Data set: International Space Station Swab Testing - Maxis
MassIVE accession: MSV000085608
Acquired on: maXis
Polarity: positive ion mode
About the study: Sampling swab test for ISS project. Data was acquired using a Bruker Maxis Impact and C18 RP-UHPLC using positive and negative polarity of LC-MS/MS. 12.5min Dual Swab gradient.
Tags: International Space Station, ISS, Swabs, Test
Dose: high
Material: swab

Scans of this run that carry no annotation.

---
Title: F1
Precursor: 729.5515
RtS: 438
peakList:
- [85.1034, 133]
- [87.0455, 88]
- [89.0620, 656]
- [117.0937, 71]
- [133.0885, 1000]
- [134.0911, 56]
- [175.1007, 64]
- [177.1152, 500]
- [183.2132, 63]
- [221.1422, 101]
- [271.2665, 67]
- [315.2943, 59]
- [385.1861, 66]
- [727.4742, 75]

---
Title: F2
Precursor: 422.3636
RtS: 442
peakList:
- [71.0879, 183]
- [85.1036, 263]
- [89.0615, 1000]
- [90.0657, 78]
- [111.1195, 64]
- [133.0882, 813]
- [134.0929, 94]
- [151.0993, 67]
- [177.1152, 159]
- [195.1258, 96]
- [239.1550, 211]
- [415.1934, 65]

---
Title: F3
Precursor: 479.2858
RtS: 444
peakList:
- [133.0883, 53]
- [137.0019, 464]
- [147.0228, 44]
- [191.0136, 175]
- [193.0656, 56]
- [200.9983, 121]
- [219.0088, 1000]
- [220.0119, 82]
- [237.0196, 93]
- [275.0719, 62]
- [293.0833, 75]
- [349.1486, 46]
- [477.3262, 46]

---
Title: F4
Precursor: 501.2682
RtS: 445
peakList:
- [215.0480, 205]
- [327.1385, 40]
- [343.1342, 63]
- [345.1528, 56]
- [371.1301, 132]
- [389.1373, 44]
- [399.1973, 100]
- [401.2124, 68]
- [427.1919, 106]
- [443.3400, 33]
- [445.2040, 301]
- [446.2084, 64]
- [499.3716, 85]
- [501.2679, 1000]

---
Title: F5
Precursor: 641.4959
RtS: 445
peakList:
- [89.0617, 82]
- [133.0882, 152]
- [177.1150, 54]
- [325.2045, 1000]
- [326.2082, 183]
- [337.1108, 729]
- [338.1139, 131]

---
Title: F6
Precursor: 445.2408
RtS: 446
peakList:
- [315.1023, 52]
- [389.1768, 65]
- [443.3427, 1000]
- [445.2401, 142]

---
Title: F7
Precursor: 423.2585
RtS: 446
peakList:
- [134.9864, 147]
- [152.9972, 281]
- [162.9817, 352]
- [180.9924, 1000]
- [181.9959, 49]
- [199.0034, 93]
- [237.0556, 46]

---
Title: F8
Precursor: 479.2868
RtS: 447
peakList:
- [89.0619, 216]
- [133.0890, 243]
- [137.0022, 544]
- [177.1149, 100]
- [191.0141, 174]
- [200.9992, 107]
- [219.0090, 1000]
- [220.0130, 94]
- [237.0213, 75]
- [275.0722, 65]
- [283.1806, 107]
- [349.1491, 64]
- [359.1903, 92]
- [477.3290, 215]

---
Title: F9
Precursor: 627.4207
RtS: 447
peakList:
- [89.0612, 116]
- [133.0881, 274]
- [141.1666, 62]
- [177.1150, 111]
- [325.2051, 1000]
- [326.2074, 220]
- [409.3549, 63]
- [427.3691, 250]
- [428.3684, 87]
- [445.3747, 125]
- [591.3912, 79]
- [624.0475, 527]
- [624.3950, 61]
- [625.0519, 62]

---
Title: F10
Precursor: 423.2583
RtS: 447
peakList:
- [134.9863, 191]
- [152.9971, 312]
- [162.9817, 375]
- [180.9925, 1000]
- [181.9960, 48]
- [199.0034, 84]
- [237.0560, 40]

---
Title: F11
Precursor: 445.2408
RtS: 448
peakList:
- [177.0317, 43]
- [179.0709, 261]
- [259.0386, 236]
- [287.1065, 66]
- [315.1021, 290]
- [316.1050, 40]
- [333.1132, 155]
- [343.1704, 85]
- [371.1659, 60]
- [389.1767, 341]
- [390.1808, 72]
- [443.3426, 1000]
- [445.2406, 730]

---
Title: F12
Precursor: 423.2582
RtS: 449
peakList:
- [134.9863, 197]
- [152.9971, 344]
- [162.9815, 389]
- [180.9923, 1000]
- [181.9959, 47]
- [199.0031, 86]

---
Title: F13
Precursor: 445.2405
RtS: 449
peakList:
- [179.0702, 183]
- [259.0381, 166]
- [287.1058, 43]
- [315.1019, 204]
- [333.1126, 106]
- [343.1701, 60]
- [371.1653, 44]
- [389.1761, 231]
- [390.1801, 46]
- [443.3419, 1000]
- [445.2398, 490]

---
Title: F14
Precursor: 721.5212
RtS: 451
peakList:
- [445.2405, 11]
- [721.5211, 1000]

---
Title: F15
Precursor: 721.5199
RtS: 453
peakList:
- [445.2400, 13]
- [719.4675, 7]
- [719.5056, 7]
- [721.5198, 1000]

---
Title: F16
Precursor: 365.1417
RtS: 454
peakList:
- [98.9782, 118]
- [105.0352, 95]
- [131.0888, 37]
- [145.1000, 46]
- [147.1183, 38]
- [152.9963, 142]
- [158.9975, 88]
- [159.1216, 38]
- [162.9809, 140]
- [177.0090, 53]
- [180.9901, 136]
- [277.1042, 33]
- [333.2032, 32]
- [365.1400, 1000]

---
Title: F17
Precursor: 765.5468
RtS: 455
peakList:
- [337.1084, 20]
- [365.1540, 6]
- [445.2367, 26]
- [446.2408, 12]
- [447.2446, 13]
- [448.2492, 7]
- [451.2737, 75]
- [452.2786, 21]
- [647.4148, 6]
- [648.4269, 9]
- [762.5004, 5]
- [763.4595, 8]
- [763.5104, 7]
- [765.5471, 1000]

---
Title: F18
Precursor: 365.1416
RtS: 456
peakList:
- [105.0355, 52]
- [134.9880, 63]
- [145.1027, 38]
- [152.9980, 71]
- [158.9972, 38]
- [162.9824, 50]
- [180.9919, 216]
- [233.0810, 33]
- [243.0998, 41]
- [365.1411, 1000]

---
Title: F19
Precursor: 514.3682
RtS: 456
peakList:
- [117.0935, 1000]
- [175.1347, 760]
- [313.2039, 808]
- [331.2116, 800]
- [371.2461, 322]
- [389.2593, 635]
- [429.2014, 313]
- [429.2897, 409]
- [447.2109, 563]
- [447.2971, 736]
- [465.2261, 454]
- [505.3452, 700]
- [511.3379, 783]
- [512.3417, 293]

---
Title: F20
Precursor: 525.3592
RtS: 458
peakList:
- [89.0613, 32]
- [133.0888, 51]
- [173.1362, 7]
- [175.1344, 8]
- [177.1145, 21]
- [191.1816, 18]
- [327.2021, 13]
- [447.2996, 17]
- [451.3270, 11]
- [522.3507, 29]
- [522.8513, 11]
- [523.3611, 14]
- [523.8523, 7]
- [525.3585, 1000]

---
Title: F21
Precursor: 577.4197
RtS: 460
peakList:
- [397.3518, 1000]
- [398.3565, 295]
- [399.3589, 52]
- [575.4214, 878]

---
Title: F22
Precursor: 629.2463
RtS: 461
peakList:
- [89.0622, 16]
- [105.0355, 13]
- [133.0881, 33]
- [177.1133, 20]
- [189.0179, 23]
- [261.1131, 302]
- [262.1183, 40]
- [287.0930, 18]
- [409.1313, 290]
- [410.1356, 57]
- [507.2060, 96]
- [508.2139, 35]
- [627.4141, 16]
- [629.2452, 1000]

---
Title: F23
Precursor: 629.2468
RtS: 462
peakList:
- [89.0614, 17]
- [133.0873, 31]
- [189.0200, 24]
- [261.1136, 372]
- [262.1166, 59]
- [287.0925, 40]
- [409.1328, 295]
- [410.1346, 71]
- [507.2078, 119]
- [508.2118, 38]
- [629.2446, 1000]

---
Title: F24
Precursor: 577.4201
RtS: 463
peakList:
- [261.1134, 58]
- [337.1088, 200]
- [365.1414, 104]
- [397.3528, 567]
- [398.3578, 201]
- [483.3761, 56]
- [575.4224, 1000]
- [577.4177, 63]

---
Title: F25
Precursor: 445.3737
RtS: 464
peakList:
- [443.3410, 1000]

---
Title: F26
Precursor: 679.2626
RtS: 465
peakList:
- [337.1084, 515]
- [338.1116, 107]
- [365.1417, 1000]
- [366.1447, 216]
- [677.4925, 513]

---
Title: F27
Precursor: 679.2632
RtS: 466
peakList:
- [337.1088, 485]
- [338.1131, 125]
- [365.1410, 1000]
- [366.1440, 212]
- [677.4911, 402]

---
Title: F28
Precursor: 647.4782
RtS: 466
peakList:
- [337.1097, 847]
- [338.1116, 76]
- [647.4780, 1000]

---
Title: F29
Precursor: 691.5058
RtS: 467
peakList:
- [89.0641, 7]
- [184.0765, 18]
- [337.1113, 28]
- [365.1369, 17]
- [379.1583, 8]
- [451.2712, 12]
- [452.2769, 7]
- [631.4268, 20]
- [633.4563, 11]
- [688.4688, 19]
- [689.4423, 13]
- [689.4927, 28]
- [689.9335, 12]
- [691.5071, 1000]

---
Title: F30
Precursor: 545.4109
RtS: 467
peakList:
- [117.0928, 20]
- [159.1173, 10]
- [175.1331, 12]
- [233.0788, 38]
- [245.1412, 15]
- [313.2027, 14]
- [331.2137, 16]
- [337.1095, 107]
- [338.1100, 19]
- [389.2554, 10]
- [429.2785, 10]
- [483.3583, 13]
- [509.3325, 13]
- [545.4113, 1000]

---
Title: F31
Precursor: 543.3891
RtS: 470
peakList:
- [117.0928, 789]
- [175.1340, 1000]
- [233.1769, 327]
- [255.1613, 332]
- [313.2023, 286]
- [331.2143, 373]
- [337.1076, 445]
- [371.2457, 298]
- [389.2570, 934]
- [429.2883, 313]
- [447.2975, 640]
- [505.3449, 443]
- [506.3427, 260]
- [541.3749, 432]

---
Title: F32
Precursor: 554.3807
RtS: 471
peakList:
- [89.0614, 7]
- [117.0937, 8]
- [133.0879, 12]
- [177.1151, 10]
- [313.2008, 7]
- [447.3028, 5]
- [551.3740, 17]
- [551.8734, 14]
- [552.3696, 9]
- [554.3801, 1000]

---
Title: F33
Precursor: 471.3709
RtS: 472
peakList:
- [109.1020, 7]
- [143.0703, 6]
- [145.1013, 9]
- [149.0630, 6]
- [187.1500, 8]
- [189.1660, 9]
- [247.1690, 6]
- [282.1947, 7]
- [321.1028, 7]
- [383.3397, 11]
- [384.3377, 8]
- [453.3383, 46]
- [469.3468, 13]
- [471.3725, 1000]

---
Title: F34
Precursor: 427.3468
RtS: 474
peakList:
- [107.0876, 18]
- [125.0978, 28]
- [133.1041, 18]
- [145.1038, 15]
- [151.0767, 24]
- [157.1032, 17]
- [159.1164, 25]
- [173.1343, 15]
- [179.0701, 18]
- [225.0784, 24]
- [237.1184, 14]
- [393.3608, 15]
- [411.3706, 18]
- [427.3453, 1000]

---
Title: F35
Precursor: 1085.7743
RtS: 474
peakList:
- [119.0867, 7]
- [175.1326, 10]
- [411.3648, 11]
- [461.3811, 6]
- [615.4283, 6]
- [632.4352, 6]
- [1083.7538, 12]
- [1085.7731, 1000]

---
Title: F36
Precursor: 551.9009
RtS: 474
peakList:
- [97.1035, 47]
- [117.0929, 64]
- [157.1049, 64]
- [175.1341, 74]
- [177.1124, 62]
- [313.2054, 47]
- [331.2107, 49]
- [337.1103, 56]
- [371.2449, 45]
- [389.2553, 48]
- [447.2977, 84]
- [549.3851, 1000]
- [550.3370, 65]
- [550.3863, 399]

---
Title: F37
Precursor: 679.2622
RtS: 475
peakList:
- [337.1089, 421]
- [338.1135, 91]
- [365.1412, 1000]
- [366.1442, 230]
- [677.4913, 78]

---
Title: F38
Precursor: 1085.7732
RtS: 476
peakList:
- [117.0911, 11]
- [411.3699, 75]
- [412.3732, 31]
- [429.3783, 12]
- [491.3341, 13]
- [493.3351, 18]
- [495.3565, 14]
- [496.3561, 15]
- [592.4409, 12]
- [613.4062, 19]
- [1082.5460, 12]
- [1083.6466, 13]
- [1083.7563, 80]
- [1085.7708, 1000]

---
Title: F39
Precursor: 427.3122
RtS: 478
peakList:
- [95.0899, 35]
- [133.1027, 27]
- [135.1211, 21]
- [149.0987, 18]
- [159.1196, 25]
- [173.1334, 25]
- [175.1137, 30]
- [243.1756, 26]
- [273.2258, 22]
- [381.3212, 104]
- [382.3257, 22]
- [411.3684, 28]
- [412.3681, 22]
- [427.3105, 1000]

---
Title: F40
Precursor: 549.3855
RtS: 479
peakList:
- [109.1039, 10]
- [115.0755, 11]
- [171.0684, 15]
- [201.1168, 10]
- [337.1108, 73]
- [338.1127, 17]
- [421.2301, 16]
- [447.2926, 11]
- [546.3423, 13]
- [546.4127, 31]
- [546.8476, 14]
- [547.3680, 79]
- [547.4150, 30]
- [549.3845, 1000]

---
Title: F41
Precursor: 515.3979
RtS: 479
peakList:
- [283.2737, 33]
- [313.2779, 41]
- [337.1033, 22]
- [338.1092, 17]
- [477.3480, 66]
- [479.3139, 19]
- [512.3762, 49]
- [513.3795, 40]
- [515.3978, 1000]

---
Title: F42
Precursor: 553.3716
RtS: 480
peakList:
- [117.0920, 14]
- [313.2030, 23]
- [327.2055, 15]
- [365.1370, 15]
- [367.2839, 12]
- [497.2423, 12]
- [550.0012, 13]
- [550.2926, 14]
- [550.3851, 237]
- [550.6431, 42]
- [551.3952, 82]
- [551.8348, 12]
- [553.3726, 1000]

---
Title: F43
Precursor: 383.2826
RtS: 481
peakList:
- [121.1039, 55]
- [383.2806, 1000]

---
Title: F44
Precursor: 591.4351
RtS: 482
peakList:
- [411.3678, 1000]
- [412.3715, 337]
- [589.4373, 639]
- [591.4406, 52]

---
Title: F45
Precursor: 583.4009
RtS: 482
peakList:
- [89.0615, 10]
- [117.0927, 15]
- [133.0877, 10]
- [177.1140, 7]
- [267.1592, 7]
- [337.1084, 15]
- [365.1448, 8]
- [395.2085, 18]
- [463.2137, 8]
- [558.0306, 10]
- [580.8972, 7]
- [581.2966, 9]
- [581.3814, 11]
- [583.4005, 1000]

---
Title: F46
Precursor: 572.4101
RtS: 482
peakList:
- [117.0926, 1000]
- [175.1339, 459]
- [233.1760, 231]
- [255.1611, 170]
- [261.1113, 245]
- [313.2062, 287]
- [332.2195, 156]
- [337.1093, 745]
- [365.1405, 283]
- [389.2522, 366]
- [393.3592, 248]
- [429.2865, 153]
- [447.2989, 316]
- [505.3495, 218]

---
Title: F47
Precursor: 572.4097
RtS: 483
peakList:
- [117.0924, 1000]
- [175.1344, 538]
- [233.1776, 462]
- [255.1603, 191]
- [261.1115, 232]
- [313.2026, 341]
- [331.2115, 288]
- [337.1065, 419]
- [365.1380, 255]
- [389.2572, 388]
- [447.2957, 341]
- [505.3436, 241]
- [563.3848, 224]
- [569.4038, 283]

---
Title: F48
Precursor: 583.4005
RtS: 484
peakList:
- [117.0940, 6]
- [337.1099, 6]
- [447.2935, 7]
- [545.3210, 8]
- [558.0220, 8]
- [580.3960, 7]
- [580.8891, 8]
- [581.3956, 7]
- [583.4006, 1000]

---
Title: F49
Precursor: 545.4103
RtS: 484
peakList:
- [115.0767, 16]
- [177.0923, 10]
- [191.1879, 11]
- [203.1857, 12]
- [233.0819, 15]
- [337.1090, 68]
- [338.1165, 16]
- [387.2386, 13]
- [388.2441, 10]
- [447.2994, 11]
- [501.3634, 26]
- [502.3664, 13]
- [543.3595, 23]
- [545.4098, 1000]

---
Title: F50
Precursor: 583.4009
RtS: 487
peakList:
- [117.0920, 6]
- [175.1325, 7]
- [389.2556, 6]
- [505.3414, 7]
- [580.3934, 5]
- [580.8994, 8]
- [581.3890, 6]
- [583.4000, 1000]

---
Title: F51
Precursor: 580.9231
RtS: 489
peakList:
- [117.0928, 199]
- [162.9820, 147]
- [180.9916, 522]
- [219.0083, 152]
- [235.0032, 452]
- [237.0542, 112]
- [244.9877, 244]
- [262.9984, 1000]
- [281.0107, 104]
- [313.2038, 101]
- [319.0625, 221]
- [337.1073, 93]
- [449.2007, 124]
- [505.3461, 97]

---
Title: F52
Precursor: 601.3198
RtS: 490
peakList:
- [179.0697, 146]
- [259.0370, 189]
- [315.1010, 407]
- [316.1051, 55]
- [443.1883, 34]
- [471.1813, 99]
- [499.2513, 137]
- [500.2544, 40]
- [501.2644, 51]
- [527.2444, 161]
- [528.2496, 56]
- [545.2552, 150]
- [546.2593, 40]
- [601.3190, 1000]

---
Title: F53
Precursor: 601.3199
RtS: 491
peakList:
- [179.0697, 158]
- [259.0373, 201]
- [315.1007, 493]
- [316.1039, 68]
- [443.1863, 58]
- [471.1822, 109]
- [499.2506, 162]
- [500.2541, 40]
- [501.2646, 55]
- [527.2454, 193]
- [528.2489, 52]
- [545.2560, 167]
- [546.2605, 41]
- [601.3194, 1000]

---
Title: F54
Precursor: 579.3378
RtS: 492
peakList:
- [152.9966, 50]
- [162.9815, 83]
- [180.9916, 519]
- [199.0025, 71]
- [216.9923, 103]
- [219.0073, 89]
- [235.0028, 343]
- [237.0549, 85]
- [244.9877, 212]
- [262.9983, 1000]
- [264.0016, 83]
- [319.0615, 126]
- [393.1357, 45]
- [449.1997, 63]

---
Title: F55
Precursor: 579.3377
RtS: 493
peakList:
- [152.9967, 61]
- [162.9812, 106]
- [180.9916, 555]
- [199.0026, 65]
- [216.9925, 118]
- [219.0075, 94]
- [235.0030, 373]
- [237.0546, 98]
- [244.9878, 197]
- [262.9982, 1000]
- [264.0020, 84]
- [319.0613, 140]
- [375.1251, 49]
- [449.1985, 66]

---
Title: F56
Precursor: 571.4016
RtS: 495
peakList:
- [81.0325, 55]
- [97.0657, 81]
- [115.0762, 411]
- [117.0928, 70]
- [231.1629, 75]
- [311.1851, 96]
- [337.1060, 85]
- [387.2441, 190]
- [445.2850, 116]
- [503.3231, 68]
- [561.3723, 48]
- [568.3861, 55]
- [568.4202, 90]
- [569.4080, 1000]

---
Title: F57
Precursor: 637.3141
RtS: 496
peakList:
- [147.1192, 80]
- [239.0501, 50]
- [337.0275, 395]
- [338.0331, 43]
- [393.0904, 400]
- [394.0933, 78]
- [469.1265, 86]
- [525.1873, 403]
- [526.1917, 137]
- [581.2513, 1000]
- [582.2521, 339]
- [583.2549, 77]
- [637.3128, 297]

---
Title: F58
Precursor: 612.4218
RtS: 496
peakList:
- [117.0911, 9]
- [180.9930, 5]
- [337.1031, 6]
- [389.2521, 9]
- [393.3611, 10]
- [394.3609, 7]
- [411.3686, 19]
- [447.2941, 7]
- [609.3922, 6]
- [609.4245, 6]
- [609.8503, 5]
- [612.4219, 1000]

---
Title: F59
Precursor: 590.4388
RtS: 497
peakList:
- [87.0463, 292]
- [99.0828, 311]
- [108.0890, 168]
- [115.0773, 201]
- [117.0919, 1000]
- [157.1216, 127]
- [175.1347, 405]
- [233.1779, 214]
- [379.2178, 91]
- [397.2235, 89]
- [410.3719, 90]
- [411.3685, 227]
- [587.4178, 140]
- [587.8381, 83]

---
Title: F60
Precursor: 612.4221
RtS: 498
peakList:
- [117.0914, 7]
- [411.3682, 7]
- [427.3693, 5]
- [563.3869, 5]
- [609.3530, 6]
- [609.4100, 7]
- [612.4211, 1000]

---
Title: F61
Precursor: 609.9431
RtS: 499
peakList:
- [117.0926, 1000]
- [157.1030, 290]
- [175.1351, 473]
- [233.1789, 259]
- [283.2679, 580]
- [313.1995, 229]
- [331.2102, 337]
- [389.2562, 381]
- [393.3573, 684]
- [411.3672, 445]
- [429.3761, 308]
- [447.2986, 374]
- [563.3843, 363]
- [607.4342, 527]

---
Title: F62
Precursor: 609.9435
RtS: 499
peakList:
- [117.0917, 899]
- [175.1349, 518]
- [283.2677, 1000]
- [284.2651, 268]
- [331.2074, 271]
- [371.2433, 283]
- [389.2533, 764]
- [393.3591, 347]
- [411.3638, 336]
- [429.2872, 359]
- [447.2993, 727]
- [505.3356, 579]
- [563.3847, 351]
- [607.4254, 303]

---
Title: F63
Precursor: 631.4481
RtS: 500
peakList:
- [115.0804, 21]
- [117.0915, 42]
- [131.0669, 21]
- [175.1341, 31]
- [337.1066, 56]
- [365.1420, 25]
- [483.2182, 21]
- [505.3496, 21]
- [628.4208, 364]
- [628.9176, 176]
- [629.4179, 178]
- [629.9166, 42]
- [631.4492, 1000]

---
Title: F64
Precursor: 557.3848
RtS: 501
peakList:
- [87.0453, 1000]
- [117.0941, 171]
- [133.0873, 169]
- [301.2129, 196]
- [331.2151, 203]
- [337.1093, 293]
- [341.1975, 271]
- [389.2570, 171]
- [417.2490, 212]
- [475.2958, 220]
- [533.3342, 260]
- [554.3857, 404]
- [555.3817, 326]
- [557.3790, 518]

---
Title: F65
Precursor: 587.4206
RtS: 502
peakList:
- [87.0460, 90]
- [99.0810, 92]
- [115.0765, 44]
- [117.0919, 158]
- [157.1240, 93]
- [175.1351, 86]
- [379.2169, 53]
- [411.3679, 46]
- [558.0181, 64]
- [584.3923, 42]
- [584.8893, 43]
- [585.3870, 46]
- [585.4359, 80]
- [587.4208, 1000]

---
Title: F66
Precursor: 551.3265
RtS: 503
peakList:
- [95.0881, 16]
- [338.1137, 14]
- [393.1930, 20]
- [449.2554, 134]
- [450.2567, 41]
- [451.2715, 68]
- [452.2718, 18]
- [477.2514, 112]
- [478.2541, 36]
- [495.2623, 37]
- [496.2701, 19]
- [549.3141, 19]
- [549.3882, 16]
- [551.3264, 1000]

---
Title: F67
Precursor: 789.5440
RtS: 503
peakList:
- [163.1154, 11]
- [310.2849, 12]
- [311.2950, 11]
- [337.1089, 27]
- [365.1412, 17]
- [475.3272, 44]
- [551.3217, 29]
- [728.5059, 12]
- [786.4637, 14]
- [787.4410, 28]
- [787.4911, 18]
- [787.5627, 12]
- [787.9123, 13]
- [789.5444, 1000]

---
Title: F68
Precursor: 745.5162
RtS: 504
peakList:
- [157.0864, 6]
- [175.0985, 7]
- [178.1174, 5]
- [309.2813, 9]
- [311.2872, 10]
- [337.1118, 9]
- [411.3652, 20]
- [412.3704, 7]
- [429.3858, 10]
- [742.5259, 9]
- [743.4218, 16]
- [743.4893, 10]
- [743.5308, 12]
- [745.5167, 1000]

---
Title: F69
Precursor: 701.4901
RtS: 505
peakList:
- [309.2868, 6]
- [310.2874, 6]
- [337.1094, 8]
- [365.1438, 7]
- [542.4510, 10]
- [698.4802, 8]
- [699.4821, 7]
- [701.4902, 1000]

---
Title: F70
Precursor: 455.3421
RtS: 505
peakList:
- [95.0848, 50]
- [105.0700, 37]
- [107.0849, 51]
- [109.1010, 36]
- [121.1016, 75]
- [133.1017, 59]
- [149.1349, 70]
- [153.0918, 36]
- [159.1151, 39]
- [215.1467, 33]
- [337.1063, 47]
- [437.3472, 167]
- [453.3454, 68]
- [455.3414, 1000]

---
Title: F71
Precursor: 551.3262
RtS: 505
peakList:
- [101.0629, 149]
- [223.0660, 435]
- [225.0454, 153]
- [281.0589, 101]
- [285.0107, 91]
- [299.0660, 187]
- [337.1057, 112]
- [338.1134, 76]
- [355.0729, 334]
- [449.2561, 188]
- [477.2527, 100]
- [495.2620, 79]
- [549.4163, 74]
- [551.3264, 1000]

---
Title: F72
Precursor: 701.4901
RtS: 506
peakList:
- [149.0625, 7]
- [154.0872, 7]
- [279.1200, 5]
- [310.2828, 5]
- [311.2889, 6]
- [337.1091, 9]
- [338.1064, 5]
- [365.1416, 13]
- [524.4382, 5]
- [542.4480, 7]
- [698.4858, 7]
- [699.4677, 18]
- [699.9603, 7]
- [701.4901, 1000]

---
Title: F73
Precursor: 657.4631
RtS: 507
peakList:
- [309.2832, 5]
- [337.1157, 6]
- [611.4245, 7]
- [612.4324, 5]
- [654.4366, 6]
- [655.3926, 6]
- [655.4606, 6]
- [657.4637, 1000]

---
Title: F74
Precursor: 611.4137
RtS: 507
peakList:
- [117.0924, 10]
- [309.2820, 71]
- [310.2894, 26]
- [317.1803, 10]
- [337.1076, 15]
- [409.3523, 9]
- [427.3593, 27]
- [505.3367, 13]
- [561.8677, 9]
- [608.4245, 10]
- [609.3450, 12]
- [609.4087, 17]
- [609.9044, 11]
- [611.4126, 1000]

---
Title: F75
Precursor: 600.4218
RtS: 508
peakList:
- [97.0650, 114]
- [115.0765, 1000]
- [116.0805, 147]
- [261.1333, 115]
- [311.1864, 156]
- [365.1363, 140]
- [387.2417, 242]
- [389.2541, 123]
- [427.2685, 122]
- [445.2763, 204]
- [503.3267, 173]
- [505.3472, 126]
- [597.4019, 299]
- [597.9017, 134]

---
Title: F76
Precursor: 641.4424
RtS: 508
peakList:
- [117.0927, 11]
- [175.1329, 8]
- [305.1617, 6]
- [325.2032, 11]
- [337.1090, 10]
- [371.2453, 7]
- [389.2560, 7]
- [505.3497, 6]
- [611.4080, 5]
- [638.4436, 6]
- [639.3843, 6]
- [639.4325, 7]
- [641.4422, 1000]

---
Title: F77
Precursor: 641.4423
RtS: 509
peakList:
- [117.0930, 8]
- [175.1329, 5]
- [337.1102, 8]
- [447.2946, 5]
- [638.4728, 5]
- [639.4222, 8]
- [641.4423, 1000]

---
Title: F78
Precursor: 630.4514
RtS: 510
peakList:
- [115.0768, 177]
- [117.0925, 1000]
- [175.1342, 706]
- [233.1779, 348]
- [255.1590, 203]
- [313.2000, 332]
- [389.2572, 347]
- [447.2984, 493]
- [505.3391, 335]
- [506.3433, 168]
- [563.3829, 254]
- [621.4290, 329]
- [622.4274, 175]
- [627.4427, 211]

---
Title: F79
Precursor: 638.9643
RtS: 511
peakList:
- [117.0913, 1000]
- [175.1364, 456]
- [187.0987, 273]
- [233.1766, 467]
- [325.2020, 288]
- [331.2156, 625]
- [337.1072, 451]
- [389.2551, 887]
- [390.2581, 307]
- [447.2998, 516]
- [563.3844, 486]
- [621.4284, 323]
- [636.4102, 318]
- [637.4237, 342]

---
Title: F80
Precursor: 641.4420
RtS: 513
peakList:
- [117.0922, 9]
- [175.1331, 6]
- [389.2534, 6]
- [563.3807, 6]
- [641.4415, 1000]

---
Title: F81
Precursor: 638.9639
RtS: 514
peakList:
- [115.0771, 788]
- [117.0913, 935]
- [157.1051, 662]
- [175.1342, 755]
- [186.1259, 554]
- [233.1772, 603]
- [331.2121, 597]
- [337.1051, 613]
- [389.2566, 1000]
- [447.2971, 933]
- [505.3352, 833]
- [545.3601, 532]
- [563.3848, 766]
- [621.4249, 766]

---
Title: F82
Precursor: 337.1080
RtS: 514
peakList:
- [83.0869, 66]
- [95.0867, 52]
- [97.1031, 84]
- [107.0859, 57]
- [125.0933, 34]
- [135.1193, 101]
- [337.1072, 1000]

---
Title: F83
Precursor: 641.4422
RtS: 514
peakList:
- [117.0915, 10]
- [175.1327, 5]
- [389.2564, 5]
- [505.3395, 8]
- [641.4419, 1000]

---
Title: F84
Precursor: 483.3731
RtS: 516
peakList:
- [93.0703, 167]
- [95.0855, 226]
- [109.1033, 119]
- [121.1007, 143]
- [123.0440, 146]
- [125.0986, 740]
- [165.0911, 207]
- [171.1022, 444]
- [189.1197, 202]
- [207.1010, 117]
- [227.1361, 115]
- [240.2514, 126]
- [481.2824, 187]
- [481.3532, 1000]

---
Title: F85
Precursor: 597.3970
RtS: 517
peakList:
- [81.0720, 25]
- [101.0611, 25]
- [133.0846, 37]
- [261.1325, 30]
- [337.1037, 60]
- [496.3980, 26]
- [545.3729, 24]
- [573.3841, 21]
- [574.3931, 94]
- [574.8963, 76]
- [575.3918, 23]
- [595.3582, 37]
- [595.4215, 57]
- [597.3956, 1000]

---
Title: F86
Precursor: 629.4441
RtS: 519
peakList:
- [115.0764, 1000]
- [117.0925, 195]
- [173.1193, 137]
- [311.1854, 159]
- [387.2414, 293]
- [389.2571, 177]
- [445.2823, 231]
- [447.3011, 186]
- [503.3214, 124]
- [505.3374, 223]
- [561.3673, 127]
- [626.4179, 262]
- [626.9192, 180]
- [627.4179, 156]

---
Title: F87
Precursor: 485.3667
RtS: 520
peakList:
- [111.1185, 27]
- [161.1379, 27]
- [167.1052, 37]
- [483.3721, 76]
- [485.3684, 1000]

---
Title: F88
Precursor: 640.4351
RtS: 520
peakList:
- [115.0765, 9]
- [117.0931, 21]
- [325.2019, 14]
- [327.1444, 9]
- [337.1055, 19]
- [338.1072, 7]
- [387.2395, 8]
- [447.2924, 9]
- [505.3303, 8]
- [621.1544, 7]
- [621.4324, 10]
- [637.4448, 19]
- [638.4467, 9]
- [640.4341, 1000]

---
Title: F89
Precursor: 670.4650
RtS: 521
peakList:
- [117.0926, 14]
- [175.1343, 11]
- [233.1778, 5]
- [337.1074, 6]
- [365.1424, 7]
- [447.3006, 6]
- [668.4438, 6]
- [670.4643, 1000]

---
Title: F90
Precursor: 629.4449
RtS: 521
peakList:
- [115.0766, 336]
- [311.1816, 75]
- [387.2377, 139]
- [445.2799, 140]
- [447.2974, 84]
- [503.3201, 90]
- [563.3840, 81]
- [603.4188, 155]
- [621.4255, 94]
- [626.4201, 1000]
- [626.7244, 79]
- [626.9210, 886]
- [627.4239, 509]
- [627.9275, 117]

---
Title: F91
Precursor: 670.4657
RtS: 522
peakList:
- [117.0924, 7]
- [389.2527, 5]
- [668.4500, 6]
- [670.4659, 1000]
